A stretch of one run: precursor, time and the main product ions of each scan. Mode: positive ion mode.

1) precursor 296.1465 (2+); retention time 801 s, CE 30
57.0705=70
71.0861=52
83.0859=25
85.1014=30
95.0855=41
104.1070=29
240.0997=25
256.0032=100
312.0295=42
330.0401=67

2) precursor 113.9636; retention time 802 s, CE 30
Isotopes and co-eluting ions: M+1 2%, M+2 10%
53.2733=17
68.0279=17
69.5248=18
71.6927=19
97.4241=100

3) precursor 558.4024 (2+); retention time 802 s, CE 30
87.0442=43
89.0598=26
115.0753=12
117.0910=100
133.0859=20
175.1330=41
233.1751=12
750.5212=14
808.5627=19
866.6053=15

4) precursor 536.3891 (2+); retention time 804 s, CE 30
87.0442=23
89.0598=21
115.0754=12
117.0910=100
133.0859=15
175.1330=36
233.1752=14
706.4949=10
764.5380=14
822.5797=14

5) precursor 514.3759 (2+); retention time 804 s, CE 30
87.0442=38
89.0598=24
115.0755=13
117.0910=100
133.0858=19
175.1329=40
233.1745=16
720.5089=16
778.5514=15
836.5955=10

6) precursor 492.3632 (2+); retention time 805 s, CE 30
87.0442=28
89.0598=26
115.0752=12
117.0910=100
133.0858=12
175.1330=38
233.1750=17
676.4844=12
734.5261=15
792.5641=9

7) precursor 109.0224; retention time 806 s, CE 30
52.8932=13
67.9769=100
75.0528=16
80.0910=16
89.1033=13

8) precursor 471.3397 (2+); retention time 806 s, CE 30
71.0860=14
85.1014=18
87.0443=34
89.0598=100
117.0910=51
133.0860=55
175.1327=21
177.1120=14
384.2358=34
384.7359=14

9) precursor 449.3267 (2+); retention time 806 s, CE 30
71.0861=22
85.1014=24
87.0442=13
89.0598=100
133.0859=53
177.1122=17
221.1388=11
362.2226=51
362.7244=19
370.7362=17

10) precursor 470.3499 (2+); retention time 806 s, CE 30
87.0442=30
89.0598=25
115.0753=11
117.0910=100
133.0858=17
175.1329=43
233.1748=22
384.2332=9
690.5007=12
748.5463=10

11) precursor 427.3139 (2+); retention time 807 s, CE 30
71.0860=29
85.1013=28
89.0598=100
133.0858=55
177.1121=20
221.1384=10
340.2095=70
340.7112=25
348.7229=14
696.4365=14

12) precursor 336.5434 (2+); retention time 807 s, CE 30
149.0236=12
175.9831=24
176.0011=23
184.9881=13
197.9963=59
250.0098=18
272.0038=100
272.5052=24
294.0175=28
323.5363=32

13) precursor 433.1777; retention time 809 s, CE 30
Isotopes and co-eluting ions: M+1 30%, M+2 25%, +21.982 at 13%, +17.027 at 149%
91.0542=2
119.0855=100
120.0888=5
135.0802=1
433.1777=3

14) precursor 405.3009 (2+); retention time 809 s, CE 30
57.0706=27
68.4558=12
71.0861=32
85.1014=28
89.0599=100
133.0860=46
177.1120=18
318.1967=72
318.6984=20
652.4111=14

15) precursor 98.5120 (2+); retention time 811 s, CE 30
56.9428=59
57.9354=100
68.0473=36
72.9376=81
81.0700=40
87.0042=31
90.9476=40
113.9636=42
116.9722=21
131.9748=22

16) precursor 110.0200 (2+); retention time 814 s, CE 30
57.3901=19
58.7559=19
67.8677=100
67.8717=48
70.8112=17
92.6461=17
97.4248=85
101.2574=17
103.6588=17
132.8965=22

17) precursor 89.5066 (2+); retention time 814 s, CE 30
72.9376=28
77.9991=6
87.0042=84
96.0093=15
98.5121=22
108.9584=13
113.9637=100
115.9640=9
131.9743=56
154.9903=15

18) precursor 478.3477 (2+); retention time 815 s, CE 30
71.0861=31
73.0290=22
85.1015=34
87.0442=19
89.0599=100
102.0678=18
133.0860=62
177.1123=27
221.1388=19
391.2438=18

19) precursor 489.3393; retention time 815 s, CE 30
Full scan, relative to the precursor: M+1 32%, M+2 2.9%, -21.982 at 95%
489.1917=1
489.3395=100
489.4575=1
489.4869=1

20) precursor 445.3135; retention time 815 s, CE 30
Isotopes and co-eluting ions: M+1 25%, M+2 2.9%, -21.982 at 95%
445.1854=1
445.2110=1
445.3134=100
445.4425=1

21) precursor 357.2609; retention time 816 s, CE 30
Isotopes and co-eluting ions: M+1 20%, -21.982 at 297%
357.1708=1
357.1838=1
357.2610=100
357.3342=1
357.3535=1

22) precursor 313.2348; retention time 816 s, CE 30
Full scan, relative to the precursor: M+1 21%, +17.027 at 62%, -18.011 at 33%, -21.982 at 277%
313.1591=1
313.2350=100
313.3105=1

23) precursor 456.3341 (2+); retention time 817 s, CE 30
71.0860=34
73.0289=20
85.1013=40
87.0442=24
89.0598=100
102.0676=19
133.0859=59
177.1121=20
199.1253=16
369.2305=25

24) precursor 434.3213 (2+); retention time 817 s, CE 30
71.0860=39
73.0289=22
80.0548=22
85.1014=40
87.0441=22
89.0598=100
133.0859=58
177.1121=24
221.1385=23
347.2174=27

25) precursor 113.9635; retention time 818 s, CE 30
64.9000=17
65.9630=14
67.9575=100
97.4255=56

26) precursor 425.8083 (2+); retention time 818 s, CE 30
71.0860=38
73.0290=15
80.0548=13
85.1014=31
87.0442=25
89.0598=100
133.0859=47
165.0910=68
177.1122=30
221.1384=21

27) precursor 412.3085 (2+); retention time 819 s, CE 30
71.0860=51
73.0289=22
85.1014=54
89.0598=100
133.0859=58
177.1121=36
199.1252=29
221.1386=25
243.1515=29
325.2042=62

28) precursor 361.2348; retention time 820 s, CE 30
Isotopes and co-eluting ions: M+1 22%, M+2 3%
249.1096=1
361.2351=100

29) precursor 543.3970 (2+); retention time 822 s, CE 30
85.1015=27
87.0442=23
89.0599=69
117.0911=100
133.0860=42
175.1331=35
233.1752=17
526.4040=29
778.5526=14
836.5925=14

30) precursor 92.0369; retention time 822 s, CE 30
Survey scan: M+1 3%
52.0189=51
59.9311=26
89.0022=100

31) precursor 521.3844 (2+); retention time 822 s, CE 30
87.0443=17
89.0599=19
104.1071=10
115.0754=14
117.0911=100
133.0861=10
175.1332=42
233.1751=22
734.5262=17
792.5663=14

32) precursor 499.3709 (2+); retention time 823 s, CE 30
71.0860=21
85.1013=30
87.0442=29
89.0598=74
117.0910=100
133.0858=36
175.1329=43
233.1752=21
482.3780=38
748.5417=14

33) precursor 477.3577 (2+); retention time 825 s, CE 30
68.2245=10
87.0442=16
89.0599=22
115.0756=13
117.0911=100
133.0861=10
175.1332=46
233.1752=25
291.2166=8
704.5159=14

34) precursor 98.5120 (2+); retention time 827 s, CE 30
56.9430=62
57.9355=100
72.9376=90
79.0547=18
81.0702=38
87.0043=25
90.9479=37
113.9637=31
116.9719=16
131.9744=21

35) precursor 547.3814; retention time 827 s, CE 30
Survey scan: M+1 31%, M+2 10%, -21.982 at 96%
60.9320=1
547.3819=100

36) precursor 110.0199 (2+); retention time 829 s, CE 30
50.9313=34
58.0378=32
68.2713=84
68.2751=71
73.1196=33
97.0774=34
97.4228=100
101.1631=31
121.5957=29

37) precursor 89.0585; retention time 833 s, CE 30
55.9352=6
61.0291=4
70.9425=2
71.9300=3
71.9408=4
72.9377=40
74.9981=4
77.9991=7
86.0066=6
87.0042=100

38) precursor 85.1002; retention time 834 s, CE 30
66.0315=21
68.2552=100

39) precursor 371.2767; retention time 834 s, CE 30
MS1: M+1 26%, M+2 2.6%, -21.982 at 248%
371.1794=1
371.1991=1
371.2773=100
371.3551=1
371.3751=1

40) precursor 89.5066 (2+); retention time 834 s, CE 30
55.9351=5
72.9377=28
87.0042=78
96.0094=13
98.5121=22
108.9585=11
113.9638=100
115.9641=8
131.9744=57
154.9904=17

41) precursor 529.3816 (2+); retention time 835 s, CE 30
80.0549=15
85.1014=63
87.0442=62
89.0598=100
117.0911=21
133.0859=70
141.1637=14
177.1122=22
842.5317=30
843.5349=13

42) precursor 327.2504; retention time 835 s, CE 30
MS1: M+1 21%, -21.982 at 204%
98.9842=2
327.2510=100

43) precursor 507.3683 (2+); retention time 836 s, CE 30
71.0861=51
73.0290=19
80.0549=12
85.1015=68
87.0443=41
89.0599=100
102.0677=15
133.0860=61
177.1124=25
798.5057=31

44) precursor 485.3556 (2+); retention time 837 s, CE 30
71.0861=57
73.0290=23
80.0549=15
85.1015=70
87.0443=29
89.0599=100
102.0677=18
133.0860=57
177.1124=22
754.4791=24

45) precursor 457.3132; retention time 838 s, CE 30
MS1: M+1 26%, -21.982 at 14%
50.9243=1
57.0706=1
71.0860=1
85.0287=1
85.1015=1
89.0598=1
193.0493=1
227.2015=1
440.3585=1
457.3141=100

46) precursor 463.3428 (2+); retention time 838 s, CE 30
71.0861=65
73.0289=20
85.1014=73
87.0442=23
89.0598=100
102.0676=18
133.0859=58
177.1123=25
376.2382=19
710.4537=27

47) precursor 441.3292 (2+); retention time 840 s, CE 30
71.0861=68
73.0289=23
85.1014=72
87.0442=22
89.0598=100
133.0859=57
177.1122=22
325.2043=18
354.2251=28
666.4275=24

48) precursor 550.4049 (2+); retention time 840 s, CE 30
87.0442=10
89.0598=22
101.0599=11
115.0754=13
117.0910=100
175.1331=46
233.1751=20
734.5287=11
792.5682=16
850.6107=15

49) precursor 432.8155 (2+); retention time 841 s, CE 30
71.0861=61
73.0290=22
80.0549=15
85.1015=63
87.0443=28
89.0599=100
115.0755=27
117.0912=16
133.0861=54
177.1125=25

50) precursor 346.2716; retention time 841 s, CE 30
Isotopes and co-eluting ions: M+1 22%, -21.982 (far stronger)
101.0598=1
346.2719=100

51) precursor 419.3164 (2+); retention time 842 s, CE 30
59.0498=22
71.0861=69
73.0289=18
85.1014=67
87.0442=23
89.0598=100
102.0676=18
133.0860=63
177.1123=23
332.2122=24

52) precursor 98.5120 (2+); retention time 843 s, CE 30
52.1872=16
56.9430=57
57.9355=94
68.2643=77
72.9376=100
79.0546=30
81.0703=56
90.9480=18
113.9638=28
182.4720=17

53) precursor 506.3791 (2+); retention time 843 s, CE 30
87.0443=11
89.0599=21
99.0804=8
115.0755=14
117.0911=100
175.1330=44
233.1754=24
291.2166=11
704.5154=8
762.5609=13

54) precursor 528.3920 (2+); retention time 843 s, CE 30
87.0442=18
89.0599=34
99.0803=11
101.0598=26
115.0754=22
117.0911=100
133.0860=22
175.1331=44
233.1753=25
748.5459=12

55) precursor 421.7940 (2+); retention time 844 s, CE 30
59.0499=19
71.0861=100
85.1014=97
89.0599=34
103.0391=18
133.0861=15
141.1638=19
627.3574=66
628.3586=16
685.4009=23

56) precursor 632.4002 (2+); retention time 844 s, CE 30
89.0599=6
101.0598=3
133.0860=4
149.0235=4
193.0498=15
237.0762=100
238.0796=6
281.1025=5
475.2181=5
632.4008=24

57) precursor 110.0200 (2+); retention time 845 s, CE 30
66.2056=25
68.2762=100
97.4209=28
97.4263=53
131.2846=28
152.5604=29
193.0268=25

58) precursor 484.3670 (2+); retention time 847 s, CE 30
71.0861=16
85.1014=19
87.0442=17
89.0599=32
115.0755=15
117.0911=100
133.0859=20
175.1330=49
233.1752=29
467.3460=11

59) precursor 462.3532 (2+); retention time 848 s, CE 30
71.0860=12
85.1015=13
87.0443=18
89.0598=19
115.0753=14
117.0911=100
133.0862=12
175.1331=49
233.1750=32
291.2166=9

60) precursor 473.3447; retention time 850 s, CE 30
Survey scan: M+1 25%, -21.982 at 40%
59.0498=1
473.3455=100

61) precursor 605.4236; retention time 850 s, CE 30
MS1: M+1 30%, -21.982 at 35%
59.0498=2
605.4236=100

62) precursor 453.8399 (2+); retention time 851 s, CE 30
71.0861=49
85.1015=54
87.0442=41
89.0599=69
115.0754=20
117.0911=100
133.0860=52
175.1331=59
233.1751=29
437.3478=54

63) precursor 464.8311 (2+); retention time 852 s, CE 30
81.0315=43
117.0912=100
175.1333=31
186.1242=46
215.1449=24
233.1753=23
621.4200=39
679.4620=59
680.4634=24
737.5027=41

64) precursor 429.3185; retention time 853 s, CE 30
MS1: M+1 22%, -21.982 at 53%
165.0913=1
429.3194=100

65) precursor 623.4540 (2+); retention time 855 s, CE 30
87.0442=21
89.0599=25
101.0597=18
115.0755=26
117.0912=100
133.0861=18
165.0913=17
175.1332=48
233.1752=26
880.6227=14

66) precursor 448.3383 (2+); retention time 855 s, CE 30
71.0861=81
73.0289=20
80.0548=19
85.1014=82
87.0442=27
89.0599=100
133.0860=62
177.1121=28
206.1331=15
680.4423=19

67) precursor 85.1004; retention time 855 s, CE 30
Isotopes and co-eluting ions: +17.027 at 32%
62.2716=14
67.9942=100
78.1181=16

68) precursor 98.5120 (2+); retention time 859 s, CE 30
52.1723=15
56.9430=38
57.9356=71
58.5537=15
68.0089=100
72.9377=50
81.0704=41
90.9479=25
113.9633=25
148.3141=15

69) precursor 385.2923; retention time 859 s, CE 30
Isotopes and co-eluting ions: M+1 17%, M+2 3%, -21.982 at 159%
385.1880=1
385.2926=100
385.3965=1

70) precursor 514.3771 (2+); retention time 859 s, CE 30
85.1014=77
87.0442=13
89.0598=56
133.0860=35
141.1639=16
177.1125=11
193.0497=100
357.1548=12
497.3961=12
754.4793=16

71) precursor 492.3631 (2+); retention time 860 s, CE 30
71.0861=72
85.1014=89
87.0443=29
89.0599=100
101.0598=16
117.0912=16
133.0860=55
177.1124=18
710.4537=31
768.4951=18

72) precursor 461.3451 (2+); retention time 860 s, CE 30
71.0859=9
87.0442=28
89.0598=15
97.0648=20
99.0805=11
115.0754=100
117.0911=40
157.1222=9
175.1331=23
233.1751=16

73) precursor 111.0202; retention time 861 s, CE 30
50.0650=11
67.8169=100
75.2893=10
85.7553=10
96.1310=10
97.4240=56

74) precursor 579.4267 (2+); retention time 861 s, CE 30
87.0443=25
89.0599=25
101.0598=32
101.0961=12
115.0756=37
117.0911=100
133.0858=15
175.1331=52
233.1751=28
850.6069=13

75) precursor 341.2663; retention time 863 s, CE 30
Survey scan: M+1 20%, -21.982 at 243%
341.1547=1
341.2666=100
341.3550=1

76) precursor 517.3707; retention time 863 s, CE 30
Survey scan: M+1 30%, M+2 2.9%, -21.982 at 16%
59.0498=1
517.3713=100

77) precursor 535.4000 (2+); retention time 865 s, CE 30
87.0443=25
89.0599=22
99.0806=14
101.0599=30
115.0756=40
117.0912=100
157.1225=9
175.1332=49
233.1754=32
762.5567=10

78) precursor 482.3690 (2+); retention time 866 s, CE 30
71.0861=78
73.0289=64
85.1014=92
89.0598=43
133.0860=35
141.1639=20
239.1493=35
297.1911=13
437.3475=16
482.3688=100

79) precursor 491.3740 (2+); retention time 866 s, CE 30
87.0443=21
89.0598=10
99.0805=11
115.0754=17
117.0911=100
175.1331=52
204.1539=11
233.1752=36
262.1948=10
291.2164=11

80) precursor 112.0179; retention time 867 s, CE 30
58.0876=100

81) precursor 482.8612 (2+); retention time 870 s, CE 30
71.0862=82
85.1015=100
87.0443=37
89.0599=72
115.0755=22
117.0912=99
133.0860=49
175.1332=62
233.1753=30
465.3807=59

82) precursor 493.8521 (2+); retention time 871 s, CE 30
81.0314=38
117.0911=100
175.1331=45
186.1240=60
215.1454=29
621.4215=24
679.4600=64
737.5022=67
738.5051=25
795.5450=33

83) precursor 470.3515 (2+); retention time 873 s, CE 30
71.0861=76
85.1014=78
87.0442=21
89.0598=100
117.0910=24
133.0859=62
177.1127=19
591.3575=18
608.3851=28
666.4301=25

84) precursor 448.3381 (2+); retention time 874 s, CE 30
71.0861=79
85.1015=82
89.0599=100
99.1168=13
117.0913=16
133.0860=65
177.1124=22
547.3322=22
564.3607=21
622.4024=25

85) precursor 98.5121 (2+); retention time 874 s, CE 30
56.9429=68
57.9355=100
58.3860=28
61.5029=26
67.9458=94
67.9499=99
72.9376=49
81.0704=82
110.1013=34
174.7503=31

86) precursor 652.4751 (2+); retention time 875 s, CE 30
99.0806=14
101.0599=31
115.0756=39
117.0912=100
133.0862=31
175.1333=52
193.0499=14
233.1754=29
237.0763=15
938.6621=14

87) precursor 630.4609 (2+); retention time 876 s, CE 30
87.0443=29
89.0599=26
100.1122=15
101.0599=22
115.0756=34
117.0912=100
133.0862=30
175.1332=50
233.1752=25
894.6340=14

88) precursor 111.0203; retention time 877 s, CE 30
67.7884=100
67.7925=65
97.4206=45
97.4274=65

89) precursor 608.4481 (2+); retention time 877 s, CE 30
87.0444=21
89.0599=27
101.0599=23
115.0757=25
117.0912=100
133.0861=16
175.1332=50
233.1757=26
291.2176=11
908.6512=14

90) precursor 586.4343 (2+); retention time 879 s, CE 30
87.0443=20
89.0599=20
101.0598=18
115.0755=22
117.0911=100
133.0859=16
175.1331=44
233.1753=24
806.5844=11
864.6243=13

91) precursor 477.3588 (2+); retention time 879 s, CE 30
67.8853=24
71.0861=55
85.1014=62
87.0443=100
89.0598=66
115.0756=17
117.0910=58
133.0860=37
175.1337=17
177.1121=12

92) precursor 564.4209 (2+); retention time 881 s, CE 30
87.0444=15
89.0600=16
97.4254=15
100.1122=12
101.0598=21
115.0755=20
117.0912=100
175.1333=46
233.1752=26
820.6008=10

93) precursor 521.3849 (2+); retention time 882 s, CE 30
85.1014=76
87.0443=26
89.0599=100
117.0910=29
133.0861=50
141.1636=16
177.1131=14
710.4559=26
768.4985=30
826.5407=16

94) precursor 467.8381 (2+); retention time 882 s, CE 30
67.8835=13
71.0861=36
85.1015=36
87.0443=100
89.0600=33
115.0755=16
117.0911=27
133.0861=15
175.1335=17
451.3638=21

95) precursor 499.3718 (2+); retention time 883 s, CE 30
71.0861=66
85.1015=79
87.0442=31
89.0599=100
117.0914=22
133.0860=57
141.1638=16
177.1124=13
666.4289=22
724.4691=24

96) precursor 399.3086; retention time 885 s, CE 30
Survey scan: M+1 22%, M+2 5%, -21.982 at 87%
149.0238=1
399.3088=100

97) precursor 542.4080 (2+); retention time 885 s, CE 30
85.1016=12
87.0443=19
89.0599=18
101.0599=19
115.0755=22
117.0912=100
133.0863=11
175.1332=50
233.1760=28
524.5071=13

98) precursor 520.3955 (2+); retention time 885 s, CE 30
87.0443=20
97.4242=17
99.0806=10
101.0600=11
115.0758=25
117.0911=100
175.1334=54
233.1755=36
264.2688=17
291.2166=14

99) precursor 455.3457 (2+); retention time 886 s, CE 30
71.0861=87
85.1015=94
87.0442=23
89.0599=100
117.0912=25
133.0860=62
177.1125=13
578.3752=24
636.4188=26
637.4191=14

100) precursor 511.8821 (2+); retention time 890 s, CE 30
71.0861=23
85.1015=35
87.0445=48
89.0600=36
115.0755=33
117.0912=100
133.0862=30
157.1233=15
175.1334=55
233.1756=35

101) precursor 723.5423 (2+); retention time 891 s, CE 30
101.0597=22
110.0364=34
115.0756=66
117.0911=100
133.0860=48
157.1230=29
175.1332=74
193.0503=27
233.1751=51
291.2172=21

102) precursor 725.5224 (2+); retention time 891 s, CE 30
101.0599=15
110.0365=19
115.0755=43
117.0912=100
133.0861=37
175.1332=56
177.1122=19
193.0501=19
233.1752=31
725.5247=24

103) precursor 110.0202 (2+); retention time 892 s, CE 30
52.1455=75
57.3951=77
57.6528=72
59.2219=71
67.7363=93
97.4230=100
100.5697=79
118.8241=67
121.5056=75
182.2041=81

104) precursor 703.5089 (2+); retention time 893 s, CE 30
110.0366=19
115.0756=43
117.0912=100
133.0861=44
175.1332=62
177.1122=17
184.0732=23
193.0506=16
233.1751=28
703.5052=18

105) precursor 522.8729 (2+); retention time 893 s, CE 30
81.0314=38
117.0912=100
175.1331=38
186.1241=50
244.1657=27
389.2509=28
679.4576=28
737.5010=50
795.5459=48
853.5858=29

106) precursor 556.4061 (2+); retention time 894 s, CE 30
87.0443=50
89.0599=23
99.0807=19
115.0756=47
117.0911=100
131.0702=47
175.1333=54
233.1748=39
283.2641=37
300.2905=27

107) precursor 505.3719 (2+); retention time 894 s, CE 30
87.0443=100
97.4273=10
99.0805=14
101.0598=32
115.0753=19
117.0910=82
175.1330=35
233.1754=22
702.4990=9
760.5430=9

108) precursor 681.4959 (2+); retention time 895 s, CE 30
99.0806=16
101.0598=18
110.0364=19
115.0755=45
117.0911=100
133.0860=34
175.1332=58
193.0497=14
233.1754=28
681.4998=17

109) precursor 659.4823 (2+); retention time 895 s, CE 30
99.0806=14
101.0600=23
115.0756=38
117.0912=100
133.0860=34
157.1227=9
175.1331=60
193.0496=11
233.1754=32
291.2173=10

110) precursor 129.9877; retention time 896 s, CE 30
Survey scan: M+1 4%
67.9616=100
97.4248=55

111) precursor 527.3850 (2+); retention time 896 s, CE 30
85.1017=9
87.0443=100
89.0598=12
97.4230=12
115.0756=9
117.0911=17
142.9387=8
175.1335=11
203.1288=7
233.1750=6

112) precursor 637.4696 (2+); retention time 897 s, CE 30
89.0599=24
101.0599=23
110.0364=12
115.0755=33
117.0912=100
133.0865=19
175.1334=51
233.1755=27
637.4691=13
908.6610=13

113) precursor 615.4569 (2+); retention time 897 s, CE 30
87.0442=16
89.0600=15
97.4267=11
101.0600=19
115.0754=22
117.0912=61
133.0865=13
175.1332=26
233.1755=16
615.4608=100

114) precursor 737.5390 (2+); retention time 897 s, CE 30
110.0365=45
115.0756=72
117.0912=100
133.0861=57
149.0241=25
157.1230=20
175.1333=70
193.0496=44
233.1753=35
291.2170=20

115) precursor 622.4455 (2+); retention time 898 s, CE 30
87.0442=16
89.0598=15
97.4229=7
101.0598=100
115.0755=14
117.0912=24
133.0858=11
175.1331=15
193.0500=8
233.1754=7

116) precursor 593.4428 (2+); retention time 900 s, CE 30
87.0444=25
89.0601=16
99.0805=10
101.0598=28
115.0754=33
117.0912=100
157.1223=9
175.1330=58
233.1758=25
878.6342=14

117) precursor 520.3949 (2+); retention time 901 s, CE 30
87.0443=67
99.0805=28
108.0859=29
115.0756=74
117.0912=100
157.1227=24
175.1332=72
233.1753=56
262.1962=22
291.2173=23

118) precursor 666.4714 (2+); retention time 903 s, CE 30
99.0807=20
101.0598=34
110.0365=30
115.0757=58
117.0912=100
133.0862=51
175.1335=54
193.0502=28
233.1756=25
666.4764=31

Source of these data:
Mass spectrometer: Thermo Scientific Q Exactive Plus
